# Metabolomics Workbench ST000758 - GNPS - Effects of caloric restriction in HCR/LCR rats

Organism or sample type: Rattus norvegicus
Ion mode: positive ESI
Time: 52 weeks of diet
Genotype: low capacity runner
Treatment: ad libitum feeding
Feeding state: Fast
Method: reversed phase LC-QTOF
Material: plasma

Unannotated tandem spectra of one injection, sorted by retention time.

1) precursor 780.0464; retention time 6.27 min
184.074   568
185.077   80
721.477   24
758.566   778
759.569   1000
760.573   394

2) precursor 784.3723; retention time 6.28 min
86.098   22
125.001   48
184.074   1000
185.077   486
186.078   204
782.055   94

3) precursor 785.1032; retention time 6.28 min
86.099   25
125.001   38
184.074   1000
185.077   274
186.078   125

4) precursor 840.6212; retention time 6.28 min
184.073   136
782.566   1000
808.582   41
822.638   50
840.615   307

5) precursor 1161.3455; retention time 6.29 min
184.074   87
758.566   562
759.571   80
780.549   40
781.553   34
782.566   1000
783.569   104
804.546   26
806.564   29
1161.339   100

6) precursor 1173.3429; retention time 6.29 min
184.072   68
758.564   156
759.572   40
780.553   65
781.546   37
782.565   1000
783.570   146
804.552   66
805.549   51
806.567   98
1173.335   145

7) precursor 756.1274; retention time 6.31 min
124.996   76
147.114   21
161.138   43
184.073   1000
185.077   145
203.181   65
233.223   35
316.196   20
334.207   42
367.335   239
368.339   142
369.352   665
370.352   574
371.340   88
371.372   66
385.344   67
627.533   57
702.564   150
703.546   90
720.559   350

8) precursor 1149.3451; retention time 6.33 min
184.073   66
758.565   1000
759.569   170
780.548   30
781.549   33
782.565   479
783.567   50
1149.339   62

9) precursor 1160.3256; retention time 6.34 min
184.074   102
720.552   69
721.472   42
743.592   33
746.564   46
758.563   1000
759.561   185
759.586   115
760.566   49
760.594   29
768.561   26
780.546   431
780.585   63
781.542   101
782.563   471
783.567   129
784.589   107
785.606   33
804.546   320
808.579   302
809.584   70
1160.333   759

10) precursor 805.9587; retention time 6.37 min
184.073   933
185.076   50
369.351   21
370.353   25
622.484   47
746.472   44
747.487   25
758.564   40
759.565   44
782.563   38
783.568   81
784.577   944
785.582   1000
786.585   230

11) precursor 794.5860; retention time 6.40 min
184.074   210
185.077   25
186.077   15
369.351   195
579.531   45
605.556   18
615.492   16
647.496   15
653.547   14
741.533   43
758.563   92
759.567   71
760.569   16
761.570   14
780.548   95
781.539   21
782.567   46
784.583   233
785.585   367
786.587   333
787.586   119
794.576   1000

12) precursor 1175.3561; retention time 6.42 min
184.073   115
746.561   40
747.567   44
758.565   488
759.570   174
760.564   24
780.512   24
780.555   38
781.549   33
782.567   222
783.547   28
783.572   55
784.580   1000
785.583   314
786.578   58
806.552   47
807.561   29
807.594   34
808.580   639
809.585   153
810.585   57
1175.347   322

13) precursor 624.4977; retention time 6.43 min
135.116   32
136.076   24
147.123   21
149.135   32
161.131   52
189.170   28
196.098   37
203.179   31
215.180   26
217.187   45
221.115   48
247.235   46
256.158   133
257.236   33
259.241   21
337.277   21
369.350   1000
370.348   28
589.436   31
589.466   185
607.375   43
624.489   549

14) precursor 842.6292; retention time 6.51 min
184.073   109
783.492   20
784.581   1000
842.629   333

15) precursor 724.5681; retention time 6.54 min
253.129   13
263.239   15
313.274   36
337.271   48
356.210   13
369.350   72
370.352   17
411.312   16
425.295   12
427.303   193
451.302   174
575.499   390
581.409   11
591.505   28
651.381   13
666.506   51
689.542   35
706.521   14
707.431   39
707.539   29
722.244   24
724.564   1000

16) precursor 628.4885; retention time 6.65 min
123.116   20
147.117   40
243.217   57
257.228   29
287.260   33
355.067   28
369.351   1000
370.351   57
371.356   76
383.364   20
397.372   45
524.435   24
593.455   125
593.487   31
610.476   84
628.487   440

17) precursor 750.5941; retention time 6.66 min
161.131   7
184.073   135
329.174   10
347.184   8
364.209   7
365.195   12
367.335   13
369.351   142
382.223   10
383.332   26
453.322   5
601.513   8
609.521   41
697.526   10
715.523   32
732.561   23
733.538   20
733.569   5
740.567   6
750.588   1000

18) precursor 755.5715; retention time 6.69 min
135.117   22
147.117   27
161.133   33
184.073   41
243.211   22
315.195   38
316.199   30
333.207   101
334.210   70
351.215   108
352.218   71
367.334   35
368.338   47
369.227   38
369.350   771
370.230   30
370.355   1000
684.543   42
702.549   125
720.560   294
734.572   93
738.569   111

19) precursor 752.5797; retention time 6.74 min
147.116   29
161.133   33
243.211   27
287.272   25
313.177   27
331.191   58
349.200   106
367.210   83
367.333   64
369.351   1000
370.352   45
383.329   27
699.534   51
717.536   168
735.549   172
752.573   667

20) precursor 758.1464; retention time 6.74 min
125.002   23
184.073   1000
369.350   150
370.353   180
371.356   36
686.554   22
704.560   25

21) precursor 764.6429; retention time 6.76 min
184.074   949
185.076   454
186.077   459
187.081   98
369.349   191
370.355   57
579.530   1000
760.578   47
762.149   78

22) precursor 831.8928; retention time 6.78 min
184.073   470
185.075   41
369.348   26
370.353   22
810.593   932
811.599   1000
812.606   177

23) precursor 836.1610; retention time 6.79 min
86.098   21
125.000   42
184.074   1000
185.077   209
186.078   38
832.915   27
833.916   23
834.595   20

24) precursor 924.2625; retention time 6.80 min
184.075   15
207.030   10
223.064   12
266.997   26
281.051   48
297.083   31
299.062   16
341.016   69
355.068   213
371.101   220
415.034   14
429.087   171
445.120   151
463.118   11
503.104   40
519.135   39
651.135   11
836.596   11
836.615   23
837.608   15
889.229   145
924.261   1000

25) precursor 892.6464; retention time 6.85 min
184.072   119
369.346   24
391.284   54
526.332   35
608.313   21
834.594   1000
874.660   81
892.644   462

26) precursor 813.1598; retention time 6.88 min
125.000   43
184.074   1000
185.076   307
186.078   139
809.989   30
810.593   21

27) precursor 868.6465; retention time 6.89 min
184.073   111
810.595   1000
868.645   227

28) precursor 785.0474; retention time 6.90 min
124.998   39
161.132   22
184.073   1000
185.075   119
233.229   44
243.211   20
259.236   47
264.275   28
287.268   22
363.179   37
369.349   500
370.352   95
371.358   33
381.190   144
383.365   110
397.393   26
749.580   24
758.576   24
766.631   36

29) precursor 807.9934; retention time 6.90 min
184.073   447
185.076   56
786.594   902
787.598   1000
788.600   258

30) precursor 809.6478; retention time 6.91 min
125.001   9
184.073   425
626.513   20
750.507   27
786.595   44
787.599   17
788.600   19
789.602   17
791.633   14
809.643   1000

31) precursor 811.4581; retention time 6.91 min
86.098   39
125.000   100
184.073   1000
184.850   36
184.962   74
185.076   405
524.366   41
525.371   53
527.328   27
808.991   278

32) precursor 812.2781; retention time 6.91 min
86.098   25
125.000   54
184.073   1000
185.076   354
186.078   112
809.984   65

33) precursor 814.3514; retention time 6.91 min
184.073   1000
185.076   351
186.077   260
187.081   46
369.347   33
758.563   55
811.597   55
812.599   59

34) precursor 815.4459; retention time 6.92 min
184.072   730
185.076   185
186.077   169
187.079   33
369.349   62
370.359   69
759.574   76
776.608   27
786.595   998
786.647   37
798.596   28
810.588   1000
811.569   33
811.611   44

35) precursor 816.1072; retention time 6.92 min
125.002   23
184.073   628
185.076   141
186.078   135
187.079   32
188.075   21
369.344   35
370.354   60
397.378   47
398.381   39
412.221   21
759.556   36
759.592   22
786.598   974
787.599   723
810.590   1000
811.601   808
812.644   37
813.010   74
813.580   22

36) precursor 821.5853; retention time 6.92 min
184.073   739
185.077   98
186.077   36
369.353   29
370.355   37
506.361   42
526.316   44
649.515   126
773.504   146
774.509   28
786.570   57
786.597   156
787.596   366
788.600   273
789.590   86
808.601   30
810.595   1000
811.598   428
812.599   647
813.611   480
814.615   278
815.618   41

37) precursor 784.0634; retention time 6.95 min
124.998   37
184.073   1000
185.077   71
363.172   21
369.350   321
370.356   50
381.189   31
383.365   47
384.368   28
397.387   29
398.381   33
748.584   29
758.566   33
764.592   21
765.628   35
767.543   32
784.053   28
784.074   21

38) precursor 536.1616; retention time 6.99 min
73.048   18
147.065   75
149.044   55
207.033   16
221.085   53
223.064   41
265.019   38
281.051   694
297.081   21
299.061   157
326.963   127
341.016   92
344.979   31
399.005   28
415.034   231
503.102   339
519.136   211
536.162   1000

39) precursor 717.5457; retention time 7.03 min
161.132   20
184.072   75
349.204   44
369.350   230
370.352   47
383.329   1000
699.530   79
699.569   27
717.553   928

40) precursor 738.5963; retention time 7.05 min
147.117   30
161.133   36
243.212   21
299.199   23
317.208   60
335.221   38
352.217   22
367.334   838
369.350   1000
370.355   209
371.357   45
383.327   43
384.331   32
385.344   54
603.471   23
667.539   31
685.552   220
703.559   192
720.561   131
721.567   72
738.592   690

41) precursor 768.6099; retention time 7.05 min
147.116   22
161.133   26
184.073   35
243.211   24
347.184   39
365.195   58
367.335   26
369.351   1000
383.206   34
383.368   56
575.501   26
627.531   142
709.510   23
715.526   26
733.540   114
751.541   53

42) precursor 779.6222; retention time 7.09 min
59.063   51
147.118   52
161.131   40
184.073   77
215.176   50
357.206   72
358.211   61
369.350   941
370.354   1000
375.215   97
376.218   105
397.384   57
398.388   37
479.330   42
721.586   121
721.606   71
726.550   133
743.537   37
744.569   705
746.600   40
761.591   83
762.570   228

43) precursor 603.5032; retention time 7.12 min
59.062   191
161.132   50
203.187   57
282.278   133
369.348   553
370.352   791
398.382   575
530.373   46
585.456   192
586.450   96
603.495   1000

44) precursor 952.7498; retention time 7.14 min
149.022   74
184.076   121
279.159   74
369.351   680
391.283   1000
401.197   310
408.310   65
492.356   55
502.424   140
506.355   56
527.434   137
527.452   119
603.535   64
676.541   69
677.040   59
892.614   74
899.672   165
899.722   134
917.670   60
917.694   121
934.660   57
949.694   58

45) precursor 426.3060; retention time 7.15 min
243.097   110
243.104   96
299.167   240
314.188   440
345.205   48
345.220   115
346.211   115
355.229   320
370.252   1000
426.310   382

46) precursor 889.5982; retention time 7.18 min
163.115   70
184.073   76
219.174   526
307.113   39
362.171   111
363.174   64
469.223   35
524.270   149
525.274   69
564.340   87
580.336   32
581.339   90
686.376   238
687.391   58
742.433   164
742.470   42
743.446   266
782.507   43
798.505   61
799.508   1000
813.662   34
871.671   33

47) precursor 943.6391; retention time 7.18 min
219.174   330
264.270   135
265.273   57
468.214   113
516.518   56
524.270   287
534.520   675
535.524   1000
552.533   391
553.534   449
575.258   65
592.268   50
630.307   82
631.323   231
686.376   65
742.442   65
759.450   47
826.619   54
883.615   68
890.683   217
908.694   284
926.591   53

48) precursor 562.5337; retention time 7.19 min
71.088   15
89.063   59
133.086   54
151.094   23
159.085   39
177.113   15
195.123   336
201.091   77
215.144   13
363.318   58
369.348   337
377.324   22
383.372   13
471.397   20
517.461   608
527.441   478
545.456   51
562.539   1000

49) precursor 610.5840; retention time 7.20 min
59.063   183
135.120   17
147.117   21
161.134   20
311.257   15
312.258   24
313.270   18
338.278   24
339.280   21
369.350   727
534.526   36
573.488   17
575.490   207
593.441   15
610.585   1000

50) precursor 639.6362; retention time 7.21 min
88.113   449
223.052   25
264.267   99
279.117   21
369.349   100
370.355   240
398.391   35
509.182   38
509.284   57
510.191   78
510.297   72
516.513   46
534.518   190
534.541   72
542.435   18
552.541   79
566.242   48
566.338   58
566.362   32
622.314   354
622.402   425
639.635   1000

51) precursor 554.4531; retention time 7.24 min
252.269   21
253.271   31
264.268   218
265.271   358
266.274   189
282.278   29
283.283   50
284.286   32
369.351   224
506.518   28
518.519   88
534.520   33
535.527   29
536.528   1000
554.454   63

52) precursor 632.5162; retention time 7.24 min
135.115   43
175.150   66
229.144   57
267.218   61
285.221   105
311.256   108
313.273   332
313.288   54
359.260   65
369.353   1000
369.387   48
370.353   102
371.357   93
383.370   49
397.380   136
505.425   56
579.496   105
597.485   543
597.511   84
597.525   61
615.501   314
632.519   747

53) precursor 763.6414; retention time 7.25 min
86.099   23
125.001   50
184.074   1000
185.077   395
761.149   135

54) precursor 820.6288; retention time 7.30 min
184.074   212
369.350   24
762.596   1000
820.621   915

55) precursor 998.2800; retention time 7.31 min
223.062   13
281.049   41
297.083   14
341.019   55
355.069   138
371.100   210
415.037   15
429.084   139
445.121   118
503.104   67
503.125   15
519.132   13
575.502   23
593.182   11
599.526   18
927.696   31
944.752   13
945.672   16
963.243   90
963.276   19
981.695   26
998.279   1000

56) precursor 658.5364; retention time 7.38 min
131.084   20
133.102   20
201.162   38
203.179   33
267.209   53
269.225   50
285.219   67
287.237   82
337.272   300
339.287   386
359.256   65
361.272   61
369.351   118
623.496   930
641.505   814
658.531   1000

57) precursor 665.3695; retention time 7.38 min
159.079   80
215.141   222
223.051   37
233.147   36
241.055   36
259.072   58
271.202   78
297.123   97
305.034   91
315.128   39
335.173   41
361.091   85
369.353   50
370.351   45
417.149   61
485.284   51
511.181   33
511.202   116
549.252   48
567.260   1000
623.325   511
665.360   662

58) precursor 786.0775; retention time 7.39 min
124.999   24
184.073   1000
767.638   34

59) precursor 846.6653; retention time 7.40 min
184.072   122
575.499   22
788.610   1000

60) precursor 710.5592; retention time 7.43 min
135.117   21
147.116   26
161.131   26
175.149   30
229.192   19
243.211   21
289.178   26
307.191   63
324.214   19
325.201   63
369.350   922
370.355   20
383.329   376
384.331   95
549.479   52
669.227   150
675.527   88
693.486   21
693.539   260
710.565   1000

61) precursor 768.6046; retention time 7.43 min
147.117   23
161.132   27
184.074   27
333.203   22
347.181   51
351.213   28
365.195   50
367.333   21
369.350   1000
383.205   37
383.363   111
715.527   45
733.537   189
751.559   85

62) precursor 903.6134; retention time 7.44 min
217.158   40
219.174   435
249.184   36
346.172   39
362.170   70
363.176   51
524.272   42
525.284   38
564.338   108
580.335   34
581.342   65
632.328   66
686.375   61
687.392   34
688.393   35
742.438   64
743.446   137
782.508   76
799.507   685
816.631   68
850.694   243
903.621   1000

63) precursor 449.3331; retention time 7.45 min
59.063   1000
337.027   33
419.304   130
449.333   898
